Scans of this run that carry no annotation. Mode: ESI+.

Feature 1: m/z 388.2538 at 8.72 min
353.0560 134
346.8076 32
327.1507 407
315.0988 10
309.0652 57
283.1016 324
265.0128 210
239.0421 37
223.1586 15
221.1299 185
195.0481 35
179.0957 11
176.9955 742
174.9442 33
133.0721 999
131.1144 28
117.0999 11

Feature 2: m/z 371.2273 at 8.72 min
329.9029 38
329.0409 45
328.0515 24
327.0862 251
325.3889 30
324.8048 44
324.0255 27
303.0049 21
283.0941 320
265.0884 108
241.0501 23
239.1079 68
221.0450 223
177.0800 684
175.1832 41
133.0432 999
131.1185 20
129.0695 37

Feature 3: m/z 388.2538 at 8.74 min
353.0299 168
346.8404 76
342.9408 27
341.9372 18
327.0839 423
317.1737 14
309.1367 48
283.1451 352
264.9692 175
239.0998 63
221.1330 167
195.0438 34
179.0418 16
177.1248 841
175.1989 40
135.0984 16
133.0425 999
131.1342 32

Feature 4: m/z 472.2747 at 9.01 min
437.0996 213
411.0182 484
393.0613 179
367.1224 640
349.0893 414
331.0823 227
323.2025 104
305.0591 532
287.1653 219
261.0565 999
243.0971 269
239.0768 187
217.0425 117
199.0972 257
195.2164 115
177.0134 134
173.0547 88
155.0005 443

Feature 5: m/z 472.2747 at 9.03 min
437.0469 339
411.1457 708
393.1774 333
367.1458 999
349.1312 539
331.1416 281
323.1765 185
305.0755 824
287.1614 403
261.0748 979
243.0375 427
239.1894 193
217.1208 96
199.1770 334
195.0627 170
177.1337 135
173.1835 115
155.0568 571

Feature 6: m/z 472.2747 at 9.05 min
437.1120 303
411.1427 786
393.1103 138
367.1060 999
349.0792 548
331.1887 204
323.1161 166
305.0799 938
287.0647 459
261.0464 691
243.1288 544
239.1780 160
217.1297 141
199.0486 309
195.0166 277
177.0822 182
172.9978 223
154.9996 529

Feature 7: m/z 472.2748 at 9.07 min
437.1361 359
411.1539 948
367.1353 967
349.1589 481
331.2190 228
323.0745 226
305.0938 999
287.2958 474
261.0145 538
243.0991 744
239.1445 277
217.1717 192
199.0897 330
195.0746 261
177.0828 230
173.1082 320
155.0953 603
151.1257 201

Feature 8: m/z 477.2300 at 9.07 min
441.1122 211
435.7744 122
434.9267 81
433.2264 721
431.8155 280
431.0205 999
414.8699 157
397.3096 139
395.0893 78
387.6891 157
347.7643 335
331.7924 137
330.9446 440
326.1856 90
319.1834 108
318.2033 101
289.0643 111
262.8496 111

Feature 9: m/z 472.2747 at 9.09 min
437.0921 257
411.1348 999
367.2464 940
349.1161 545
331.1134 196
323.0972 163
305.1272 989
287.0330 399
261.0405 457
243.1670 703
239.2399 137
217.0323 140
199.1199 274
195.0182 397
177.1434 195
173.0592 339
155.0900 440
151.0951 191

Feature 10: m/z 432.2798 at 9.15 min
397.0194 211
385.9200 31
384.8560 80
371.1365 571
353.0464 87
327.1111 556
309.0467 323
283.2206 128
265.0113 241
239.0453 66
223.2128 46
221.0558 372
219.0182 29
195.0971 27
177.0777 768
175.0523 53
133.0678 999
131.0894 30

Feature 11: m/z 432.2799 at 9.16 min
397.0336 213
384.9362 29
371.0889 565
353.0342 77
327.1655 469
308.9399 290
283.0938 107
267.1673 15
265.0452 250
239.0561 104
223.1028 42
221.0404 438
219.0741 27
195.1078 36
177.0086 759
175.0392 69
133.0832 999
131.0183 32

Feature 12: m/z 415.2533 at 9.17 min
373.8361 48
371.1570 401
368.8568 70
347.9179 31
327.1129 329
309.1511 113
302.1050 192
301.0887 49
283.1524 131
267.0573 31
265.1458 136
239.0668 110
221.1081 229
189.0346 31
177.0666 648
175.0757 62
133.0480 999
131.1398 33

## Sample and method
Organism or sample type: Thalassiosira pseudonana
MS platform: Thermo Scientific LTQ FT Ultra
Sample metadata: method: reverse phase LC, LTQ FT Ultra, ESI positive; extract: 90:10 water:acetonitrile
Data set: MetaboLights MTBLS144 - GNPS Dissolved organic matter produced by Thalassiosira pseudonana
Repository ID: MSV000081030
